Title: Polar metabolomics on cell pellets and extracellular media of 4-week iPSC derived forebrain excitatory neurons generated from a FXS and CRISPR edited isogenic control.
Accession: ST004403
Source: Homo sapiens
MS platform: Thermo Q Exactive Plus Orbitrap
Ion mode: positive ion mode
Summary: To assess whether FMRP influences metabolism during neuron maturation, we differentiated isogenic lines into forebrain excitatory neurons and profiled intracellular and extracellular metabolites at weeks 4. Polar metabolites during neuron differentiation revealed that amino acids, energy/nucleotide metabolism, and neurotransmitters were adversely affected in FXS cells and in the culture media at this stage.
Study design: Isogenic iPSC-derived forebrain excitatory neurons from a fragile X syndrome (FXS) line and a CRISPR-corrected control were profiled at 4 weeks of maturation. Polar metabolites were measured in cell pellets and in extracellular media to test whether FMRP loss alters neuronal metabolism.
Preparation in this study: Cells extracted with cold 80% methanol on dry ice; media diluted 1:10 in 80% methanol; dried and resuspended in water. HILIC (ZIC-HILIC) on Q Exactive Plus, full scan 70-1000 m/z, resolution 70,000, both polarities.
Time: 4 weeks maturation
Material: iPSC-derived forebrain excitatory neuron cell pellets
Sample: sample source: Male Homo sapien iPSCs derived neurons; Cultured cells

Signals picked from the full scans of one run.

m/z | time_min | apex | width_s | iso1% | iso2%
126.103 | 10.76 | 5.3e4 | 58 | - | -
285.069 | 10.76 | 3.8e4 | 6 | - | -
280.169 | 10.79 | 1.5e5 | 49 | - | -
164.128 | 10.79 | 1.2e5 | 23 | - | -
270.148 | 10.79 | 5.6e4 | 45 | - | -
184.133 | 10.79 | 5.5e4 | 138 | - | -
271.144 | 10.79 | 5.0e4 | 13 | - | -
106.053 | 10.81 | 5.9e4 | 89 | - | -
254.175 | 10.81 | 4.4e4 | 33 | - | -
262.898 | 10.81 | 4.1e4 | 17 | - | -
189.123 | 10.81 | 3.7e4 | 10 | - | -
225.196 | 10.81 | 3.4e4 | 15 | - | -
183.965 | 10.83 | 7.1e4 | 17 | - | -
547.972 | 10.83 | 6.5e4 | 20 | - | -
281.164 | 10.83 | 5.4e4 | 82 | - | -
709.791 | 10.83 | 4.5e4 | 17 | - | -
164.008 | 10.83 | 4.3e4 | 28 | - | -
279.102 | 10.83 | 4.0e4 | 32 | - | -
484.976 | 10.86 | 2.2e5 | 16 | - | -
506.959 | 10.86 | 9.7e4 | 16 | - | -
164.921 | 10.86 | 8.0e4 | 19 | - | -
165.113 | 10.86 | 4.4e4 | 23 | - | -
235.181 | 10.86 | 3.6e4 | 35 | - | -
215.103 | 10.86 | 3.3e4 | 17 | - | -
502.003 | 10.88 | 1.3e5 | 19 | - | -
297.917 | 10.88 | 6.1e4 | 55 | - | -
309.227 | 10.88 | 4.5e4 | 36 | - | -
209.190 | 10.88 | 3.8e4 | 20 | - | -
257.153 | 10.88 | 3.7e4 | 19 | - | -
127.123 | 10.88 | 3.6e4 | 39 | - | -
383.218 | 10.91 | 4.4e4 | 12 | - | -
144.077 | 10.91 | 4.3e4 | 39 | - | -
173.092 | 10.91 | 3.5e4 | 15 | - | -
206.056 | 10.91 | 3.4e4 | 15 | - | -
258.243 | 10.91 | 2.7e4 | 9 | - | -
236.998 | 10.93 | 6.0e4 | 20 | - | -
528.941 | 10.93 | 4.6e4 | 13 | - | -
195.138 | 10.93 | 4.4e4 | 29 | - | -
135.081 | 10.93 | 3.8e4 | 22 | - | -
152.057 | 10.93 | 3.6e4 | 19 | - | -
259.190 | 10.96 | 6.8e4 | 187 | - | -
322.874 | 10.96 | 6.4e4 | 57 | - | -
444.032 | 10.96 | 5.1e4 | 28 | - | -
272.186 | 10.96 | 4.5e4 | 99 | - | -
198.149 | 10.96 | 4.5e4 | 17 | - | -
398.232 | 10.96 | 4.2e4 | 9 | - | -
195.088 | 10.96 | 4.1e4 | 17 | - | -
178.098 | 10.96 | 4.0e4 | 29 | - | -
123.081 | 10.96 | 3.8e4 | 20 | - | -
398.265 | 10.96 | 3.3e4 | 12 | - | -
262.907 | 10.98 | 2.2e5 | 81 | - | -
278.881 | 10.98 | 6.3e4 | 55 | - | -
382.866 | 10.98 | 4.6e4 | 35 | - | -
365.207 | 10.98 | 4.3e4 | 36 | - | -
88.079 | 10.98 | 4.1e4 | 10 | - | -
150.103 | 10.98 | 3.2e4 | 16 | - | -
389.345 | 10.98 | 3.2e4 | 23 | - | -
96.081 | 11.00 | 6.9e5 | 112 | - | -
379.916 | 11.00 | 5.1e4 | 38 | - | -
236.899 | 11.00 | 4.5e4 | 68 | - | -
192.175 | 11.00 | 4.0e4 | 12 | - | -
168.066 | 11.03 | 4.2e4 | 19 | - | -
117.139 | 11.03 | 3.6e4 | 9 | - | -
115.089 | 11.05 | 5.8e4 | 65 | - | -
115.070 | 11.05 | 4.2e4 | 25 | - | -
359.916 | 11.05 | 4.0e4 | 31 | - | -
194.154 | 11.05 | 4.0e4 | 13 | - | -
174.149 | 11.05 | 3.7e4 | 49 | - | -
186.149 | 11.05 | 3.2e4 | 16 | - | -
380.858 | 11.08 | 4.4e4 | 23 | - | -
357.934 | 11.08 | 3.9e4 | 17 | - | -
260.011 | 11.08 | 3.4e4 | 13 | - | -
300.892 | 11.10 | 1.3e5 | 49 | - | -
281.939 | 11.10 | 6.5e4 | 63 | - | -
429.279 | 11.10 | 5.2e4 | 55 | - | -
192.138 | 11.10 | 4.3e4 | 55 | - | -
185.165 | 11.10 | 4.2e4 | 10 | - | -
226.180 | 11.10 | 3.8e4 | 29 | - | -
298.188 | 11.13 | 4.7e5 | 22 | 14 | -
303.921 | 11.13 | 9.3e4 | 64 | - | -
238.180 | 11.13 | 4.2e4 | 99 | - | -
232.170 | 11.13 | 3.9e4 | 33 | - | -
483.992 | 11.15 | 7.8e4 | 19 | - | -
261.952 | 11.15 | 5.0e4 | 32 | - | -
228.123 | 11.15 | 3.4e4 | 15 | - | -
221.017 | 11.15 | 3.4e4 | 20 | - | -
322.966 | 11.17 | 7.0e4 | 73 | - | -
226.905 | 11.17 | 4.9e4 | 12 | - | -
126.077 | 11.17 | 4.2e4 | 63 | - | -
164.107 | 11.17 | 4.0e4 | 33 | - | -
185.184 | 11.17 | 4.0e4 | 7 | - | -
183.975 | 11.20 | 1.9e5 | 94 | - | -
205.004 | 11.20 | 7.4e4 | 45 | - | -
133.101 | 11.20 | 4.6e4 | 61 | - | -
202.922 | 11.22 | 4.1e4 | 19 | - | -
250.093 | 11.22 | 3.0e4 | 19 | - | -
356.058 | 11.25 | 9.9e4 | 16 | - | -
234.185 | 11.25 | 6.7e4 | 186 | - | -
378.040 | 11.25 | 5.6e4 | 12 | - | -
326.280 | 11.25 | 4.6e4 | 45 | - | -
151.035 | 11.25 | 4.3e4 | 54 | - | -
383.217 | 11.27 | 3.9e4 | 22 | - | -
182.118 | 11.27 | 3.8e4 | 49 | - | -
110.097 | 11.27 | 3.7e4 | 16 | - | -
108.056 | 11.27 | 3.6e4 | 12 | - | -
96.056 | 11.27 | 3.4e4 | 23 | - | -
319.898 | 11.27 | 3.3e4 | 13 | - | -
240.925 | 11.27 | 2.8e4 | 10 | - | -
204.008 | 11.29 | 4.2e4 | 32 | - | -
234.918 | 11.29 | 4.0e4 | 15 | - | -
182.024 | 11.29 | 3.5e4 | 22 | - | -
203.184 | 11.29 | 3.3e4 | 25 | - | -
220.170 | 11.29 | 3.1e4 | 15 | - | -
178.059 | 11.32 | 1.3e5 | 92 | - | -
128.144 | 11.32 | 5.5e4 | 192 | - | -
167.154 | 11.32 | 5.1e4 | 143 | - | -
143.118 | 11.32 | 3.9e4 | 28 | - | -
241.180 | 11.32 | 3.9e4 | 15 | - | -
179.118 | 11.32 | 3.5e4 | 10 | - | -
188.092 | 11.32 | 3.4e4 | 9 | - | -
179.093 | 11.34 | 5.1e4 | 26 | - | -
252.159 | 11.34 | 4.0e4 | 42 | - | -
159.158 | 11.34 | 3.7e4 | 26 | - | -
398.232 | 11.34 | 3.6e4 | 15 | - | -
228.171 | 11.37 | 4.1e4 | 36 | - | -
192.175 | 11.37 | 3.5e4 | 12 | - | -
153.091 | 11.37 | 3.2e4 | 22 | - | -
203.956 | 11.37 | 3.0e4 | 9 | - | -
98.080 | 11.37 | 2.7e4 | 10 | - | -
123.081 | 11.39 | 4.7e4 | 13 | - | -
223.154 | 11.39 | 4.5e4 | 7 | - | -
260.011 | 11.39 | 4.4e4 | 22 | - | -
212.165 | 11.39 | 4.1e4 | 10 | - | -
181.031 | 11.39 | 4.0e4 | 17 | - | -
216.123 | 11.39 | 3.9e4 | 44 | - | -
398.265 | 11.39 | 3.6e4 | 15 | - | -
354.036 | 11.42 | 5.4e4 | 39 | - | -
166.123 | 11.42 | 5.1e4 | 70 | - | -
204.923 | 11.42 | 5.0e4 | 28 | - | -
97.065 | 11.42 | 4.2e4 | 70 | - | -
195.088 | 11.42 | 3.7e4 | 12 | - | -
185.165 | 11.42 | 3.7e4 | 25 | - | -
220.925 | 11.44 | 2.7e5 | 93 | - | -
369.250 | 11.44 | 2.2e5 | 19 | - | -
149.096 | 11.44 | 4.3e4 | 25 | - | -
226.905 | 11.44 | 4.2e4 | 9 | - | -
165.113 | 11.44 | 3.7e4 | 23 | - | -
107.071 | 11.44 | 3.4e4 | 38 | - | -
222.149 | 11.44 | 3.3e4 | 15 | - | -
185.129 | 11.46 | 1.3e5 | 19 | - | -
424.102 | 11.46 | 8.4e4 | 9 | - | -
168.102 | 11.46 | 5.5e4 | 153 | - | -
167.118 | 11.46 | 5.3e4 | 105 | - | -
170.081 | 11.46 | 4.7e4 | 42 | - | -
212.085 | 11.46 | 4.0e4 | 29 | - | -
217.054 | 11.46 | 3.9e4 | 16 | - | -
184.108 | 11.46 | 3.2e4 | 16 | - | -
170.129 | 11.46 | 2.7e4 | 7 | - | -
177.061 | 11.49 | 7.9e4 | 16 | - | -
354.206 | 11.49 | 5.8e4 | 22 | - | -
204.008 | 11.49 | 5.0e4 | 12 | - | -
209.165 | 11.49 | 4.4e4 | 49 | - | -
139.098 | 11.49 | 3.9e4 | 13 | - | -
142.098 | 11.49 | 3.7e4 | 12 | - | -
177.087 | 11.51 | 9.8e4 | 19 | - | -
370.253 | 11.51 | 5.2e4 | 15 | - | -
191.180 | 11.51 | 5.0e4 | 121 | - | -
78.956 | 11.51 | 4.0e4 | 19 | - | -
74.061 | 11.54 | 7.0e5 | 74 | - | -
306.076 | 11.54 | 9.8e4 | 12 | - | -
328.057 | 11.54 | 5.8e4 | 7 | - | -
195.059 | 11.54 | 4.6e4 | 15 | - | -
301.932 | 11.54 | 4.3e4 | 16 | - | -
123.117 | 11.54 | 3.8e4 | 28 | - | -
195.113 | 11.54 | 3.7e4 | 12 | - | -
141.077 | 11.54 | 3.6e4 | 7 | - | -
183.113 | 11.54 | 3.5e4 | 29 | - | -
198.149 | 11.54 | 3.2e4 | 9 | - | -
302.966 | 11.56 | 5.1e4 | 71 | - | -
215.158 | 11.56 | 4.8e4 | 74 | - | -
150.027 | 11.56 | 4.0e4 | 55 | - | -
164.921 | 11.56 | 3.7e4 | 6 | - | -
241.180 | 11.56 | 3.6e4 | 19 | - | -
214.253 | 11.56 | 3.6e4 | 15 | - | -
198.128 | 11.59 | 5.4e4 | 32 | - | -
147.113 | 11.59 | 4.5e4 | 39 | - | -
170.093 | 11.59 | 4.5e4 | 45 | - | -
173.129 | 11.59 | 3.9e4 | 47 | - | -
325.903 | 11.59 | 3.6e4 | 9 | - | -
178.098 | 11.59 | 3.4e4 | 15 | - | -
357.250 | 11.61 | 5.3e5 | 23 | 19 | -
70.066 | 11.61 | 4.9e5 | 247 | 7 | -
179.129 | 11.61 | 2.4e5 | 20 | - | -
137.071 | 11.63 | 1.8e5 | 9 | - | -
168.069 | 11.63 | 5.4e4 | 48 | - | -
126.078 | 11.63 | 4.5e4 | 29 | - | -
188.092 | 11.63 | 4.1e4 | 26 | - | -
224.165 | 11.63 | 3.9e4 | 12 | - | -
107.086 | 11.63 | 3.7e4 | 15 | - | -
114.105 | 11.66 | 4.2e4 | 99 | - | -
88.079 | 11.66 | 4.1e4 | 9 | - | -
145.934 | 11.66 | 4.0e4 | 19 | - | -
234.149 | 11.66 | 3.7e4 | 23 | - | -
133.086 | 11.66 | 3.6e4 | 22 | - | -
189.135 | 11.68 | 2.8e5 | 19 | - | -
108.056 | 11.68 | 5.1e4 | 23 | - | -
209.154 | 11.68 | 4.6e4 | 57 | - | -
164.093 | 11.68 | 4.3e4 | 15 | - | -
164.107 | 11.68 | 4.3e4 | 10 | - | -
200.238 | 11.68 | 4.2e4 | 12 | - | -
115.051 | 11.68 | 3.9e4 | 9 | - | -
168.066 | 11.68 | 3.8e4 | 32 | - | -
163.087 | 11.68 | 3.5e4 | 15 | - | -
180.138 | 11.68 | 3.3e4 | 15 | - | -
206.191 | 11.71 | 4.9e4 | 93 | - | -
171.077 | 11.71 | 4.1e4 | 19 | - | -
139.098 | 11.71 | 4.0e4 | 10 | - | -
226.180 | 11.71 | 3.4e4 | 17 | - | -
179.118 | 11.71 | 2.9e4 | 15 | - | -
108.045 | 11.73 | 5.2e4 | 70 | - | -
398.265 | 11.73 | 2.9e4 | 10 | - | -
161.129 | 11.76 | 2.3e5 | 19 | - | -
105.034 | 11.76 | 3.8e4 | 19 | - | -
429.279 | 11.78 | 3.9e4 | 13 | - | -
170.097 | 11.80 | 6.5e4 | 196 | - | -
212.165 | 11.80 | 4.8e4 | 25 | - | -
157.170 | 11.83 | 9.9e4 | 71 | - | -
235.181 | 11.83 | 4.4e4 | 23 | - | -
150.103 | 11.83 | 4.1e4 | 36 | - | -
174.149 | 11.83 | 3.4e4 | 13 | - | -
105.045 | 11.85 | 8.3e4 | 32 | - | -
197.129 | 11.85 | 4.9e4 | 12 | - | -
151.035 | 11.85 | 4.5e4 | 42 | - | -
157.989 | 11.85 | 4.5e4 | 47 | - | -
243.158 | 11.88 | 1.2e5 | 16 | - | -
286.958 | 11.88 | 6.7e4 | 97 | - | -
96.064 | 11.88 | 3.4e4 | 9 | - | -
220.170 | 11.88 | 3.2e4 | 12 | - | -
132.089 | 11.88 | 3.1e4 | 9 | - | -
242.907 | 11.90 | 1.2e5 | 92 | - | -
221.017 | 11.90 | 4.1e4 | 32 | - | -
97.992 | 11.93 | 1.9e5 | 124 | - | -
218.984 | 11.93 | 1.6e5 | 86 | - | -
202.886 | 11.93 | 3.9e4 | 12 | - | -
280.984 | 11.95 | 7.9e4 | 43 | - | -
523.998 | 11.95 | 6.8e4 | 22 | - | -
174.113 | 11.95 | 5.8e4 | 41 | - | -
75.094 | 11.95 | 4.5e4 | 39 | - | -
200.165 | 11.95 | 3.0e4 | 10 | - | -
86.097 | 11.97 | 4.7e5 | 72 | - | -
340.884 | 11.97 | 7.5e4 | 81 | - | -
374.903 | 11.97 | 5.6e4 | 12 | - | -
83.050 | 11.97 | 5.3e4 | 97 | - | -
168.113 | 11.97 | 5.1e4 | 67 | - | -
135.117 | 11.97 | 4.5e4 | 42 | - | -
112.040 | 11.97 | 4.4e4 | 13 | - | -
171.138 | 11.97 | 3.6e4 | 25 | - | -
104.107 | 12.00 | 6.0e5 | 6 | - | -
137.984 | 12.00 | 9.7e4 | 92 | - | -
169.097 | 12.00 | 7.7e4 | 190 | - | -
279.101 | 12.00 | 6.8e4 | 39 | - | -
175.098 | 12.00 | 5.5e4 | 81 | - | -
153.091 | 12.00 | 4.1e4 | 13 | - | -
142.098 | 12.00 | 4.1e4 | 22 | - | -
309.227 | 12.00 | 3.9e4 | 28 | - | -
165.077 | 12.00 | 3.2e4 | 6 | - | -
206.104 | 12.02 | 6.4e4 | 58 | - | -
114.105 | 12.02 | 5.0e4 | 20 | - | -
194.154 | 12.02 | 4.9e4 | 30 | - | -
164.107 | 12.02 | 4.4e4 | 20 | - | -
219.989 | 12.02 | 4.1e4 | 12 | - | -
112.089 | 12.02 | 3.6e4 | 6 | - | -
298.903 | 12.02 | 3.5e4 | 19 | - | -
137.054 | 12.05 | 2.3e5 | 13 | - | -
167.082 | 12.05 | 1.4e5 | 51 | - | -
222.921 | 12.05 | 1.3e5 | 77 | - | -
111.044 | 12.05 | 6.0e4 | 125 | - | -
150.092 | 12.05 | 5.5e4 | 150 | - | -
115.051 | 12.05 | 5.5e4 | 13 | - | -
197.092 | 12.05 | 4.1e4 | 10 | - | -
186.149 | 12.05 | 4.0e4 | 49 | - | -
132.102 | 12.07 | 7.3e5 | 48 | - | -
164.930 | 12.07 | 4.7e5 | 93 | - | -
144.928 | 12.07 | 2.5e5 | 65 | - | -
201.973 | 12.07 | 1.9e5 | 93 | - | -
242.999 | 12.07 | 1.1e5 | 90 | - | -
126.128 | 12.07 | 6.3e4 | 212 | - | -
203.956 | 12.07 | 5.5e4 | 29 | - | -
232.170 | 12.07 | 5.3e4 | 39 | - | -
186.912 | 12.09 | 1.3e5 | 87 | - | -
284.889 | 12.09 | 5.7e4 | 87 | - | -
272.258 | 12.09 | 5.0e4 | 10 | - | -
107.071 | 12.09 | 4.8e4 | 36 | - | -
104.107 | 12.12 | 6.9e5 | 86 | - | -
142.948 | 12.12 | 6.3e5 | 54 | - | -
186.944 | 12.12 | 1.6e5 | 46 | - | -
239.932 | 12.12 | 8.4e4 | 90 | - | -
204.923 | 12.12 | 6.0e4 | 46 | - | -
179.093 | 12.12 | 6.0e4 | 67 | - | -
198.128 | 12.12 | 5.8e4 | 107 | - | -
185.184 | 12.12 | 5.6e4 | 43 | - | -
197.009 | 12.12 | 5.3e4 | 81 | - | -
264.889 | 12.12 | 3.8e4 | 29 | - | -
325.903 | 12.12 | 3.5e4 | 13 | - | -
223.955 | 12.14 | 2.2e5 | 78 | - | -
93.057 | 12.14 | 1.8e5 | 22 | - | -
166.065 | 12.14 | 1.8e5 | 375 | - | -
165.068 | 12.14 | 1.4e5 | 304 | - | -
187.144 | 12.14 | 7.2e4 | 118 | - | -
226.937 | 12.14 | 6.8e4 | 25 | - | -
113.110 | 12.14 | 6.7e4 | 9 | - | -
153.077 | 12.14 | 6.1e4 | 29 | - | -
106.029 | 12.14 | 5.7e4 | 20 | - | -
314.269 | 12.14 | 5.6e4 | 42 | - | -
383.217 | 12.14 | 5.1e4 | 39 | - | -
105.034 | 12.14 | 4.8e4 | 27 | - | -
162.929 | 12.14 | 4.5e4 | 20 | - | -
124.044 | 12.17 | 1.1e5 | 48 | - | -
133.076 | 12.17 | 1.1e5 | 23 | - | -
119.061 | 12.17 | 8.7e4 | 20 | - | -
164.070 | 12.17 | 6.3e4 | 38 | - | -
216.123 | 12.17 | 4.7e4 | 26 | - | -
108.056 | 12.17 | 3.8e4 | 12 | - | -
235.081 | 12.17 | 3.5e4 | 13 | - | -
137.078 | 12.19 | 5.4e5 | 14 | - | -
137.061 | 12.19 | 4.1e5 | 13 | - | -
137.056 | 12.19 | 2.7e5 | 14 | - | -
137.085 | 12.19 | 2.4e5 | 14 | - | -
217.950 | 12.19 | 1.1e5 | 94 | - | -
121.076 | 12.19 | 7.4e4 | 118 | - | -
123.092 | 12.19 | 7.0e4 | 45 | - | -
202.108 | 12.19 | 6.4e4 | 151 | - | -
313.176 | 12.19 | 6.1e4 | 189 | - | -
136.112 | 12.19 | 5.4e4 | 59 | - | -
164.092 | 12.19 | 4.8e4 | 10 | - | -
223.154 | 12.19 | 4.7e4 | 14 | - | -
182.024 | 12.19 | 4.5e4 | 45 | - | -
192.102 | 12.19 | 4.2e4 | 7 | - | -
160.076 | 12.21 | 2.3e5 | 38 | - | -
137.122 | 12.21 | 1.3e5 | 22 | - | -
180.904 | 12.21 | 1.1e5 | 90 | - | -
347.142 | 12.21 | 9.2e4 | 13 | - | -
186.961 | 12.21 | 9.2e4 | 295 | - | -
206.067 | 12.21 | 7.4e4 | 25 | - | -
95.069 | 12.21 | 6.1e4 | 19 | - | -
311.269 | 12.21 | 6.1e4 | 26 | - | -
240.142 | 12.21 | 5.1e4 | 12 | - | -
263.146 | 12.24 | 2.0e5 | 51 | - | -
120.973 | 12.24 | 1.4e5 | 49 | - | -
202.922 | 12.24 | 9.1e4 | 35 | - | -
165.071 | 12.24 | 9.0e4 | 26 | - | -
177.102 | 12.24 | 8.5e4 | 43 | - | -
163.033 | 12.24 | 6.8e4 | 80 | - | -
119.090 | 12.24 | 6.8e4 | 13 | - | -
188.092 | 12.24 | 5.4e4 | 26 | - | -
137.067 | 12.26 | 7.5e5 | 10 | - | -
168.946 | 12.26 | 6.6e4 | 36 | - | -
226.905 | 12.26 | 6.2e4 | 46 | - | -
126.103 | 12.26 | 6.1e4 | 20 | - | -
99.067 | 12.26 | 5.3e4 | 51 | - | -
126.078 | 12.26 | 4.1e4 | 12 | - | -
98.080 | 12.26 | 3.4e4 | 13 | - | -
115.070 | 12.29 | 8.3e4 | 12 | - | -
186.124 | 12.29 | 7.6e4 | 65 | - | -
123.067 | 12.29 | 6.2e4 | 192 | - | -
112.040 | 12.29 | 6.2e4 | 19 | - | -
201.160 | 12.29 | 5.9e4 | 188 | - | -
354.036 | 12.29 | 5.6e4 | 33 | - | -
153.091 | 12.29 | 5.3e4 | 16 | - | -
133.086 | 12.29 | 4.9e4 | 10 | - | -
286.958 | 12.29 | 4.5e4 | 9 | - | -
164.107 | 12.31 | 5.7e4 | 10 | - | -
453.343 | 12.33 | 7.6e4 | 22 | - | -
428.276 | 12.36 | 2.1e5 | 432 | - | -
223.169 | 12.36 | 6.7e4 | 148 | - | -
142.097 | 12.36 | 6.2e4 | 14 | - | -
173.092 | 12.36 | 5.9e4 | 39 | - | -
194.154 | 12.36 | 5.4e4 | 22 | - | -
168.113 | 12.36 | 5.2e4 | 32 | - | -
235.181 | 12.36 | 5.1e4 | 22 | - | -
340.268 | 12.36 | 4.9e4 | 41 | - | -
168.066 | 12.36 | 4.5e4 | 49 | - | -
325.160 | 12.38 | 2.1e5 | 23 | - | -
429.037 | 12.38 | 8.4e4 | 13 | - | -
212.212 | 12.38 | 8.3e4 | 54 | - | -
117.139 | 12.38 | 4.9e4 | 38 | - | -
247.179 | 12.38 | 4.8e4 | 16 | - | -
382.015 | 12.41 | 1.2e5 | 13 | - | -
464.019 | 12.41 | 1.0e5 | 17 | - | -
168.069 | 12.41 | 6.4e4 | 33 | - | -
178.036 | 12.41 | 5.8e4 | 256 | - | -
314.269 | 12.41 | 5.7e4 | 22 | - | -
258.110 | 12.41 | 5.5e4 | 13 | - | -
127.123 | 12.41 | 5.5e4 | 29 | - | -
183.113 | 12.41 | 5.3e4 | 16 | - | -
423.031 | 12.41 | 5.1e4 | 12 | - | -
708.511 | 12.41 | 4.9e4 | 7 | - | -
123.081 | 12.41 | 4.7e4 | 12 | - | -
128.144 | 12.41 | 4.4e4 | 30 | - | -
149.096 | 12.41 | 3.3e4 | 10 | - | -
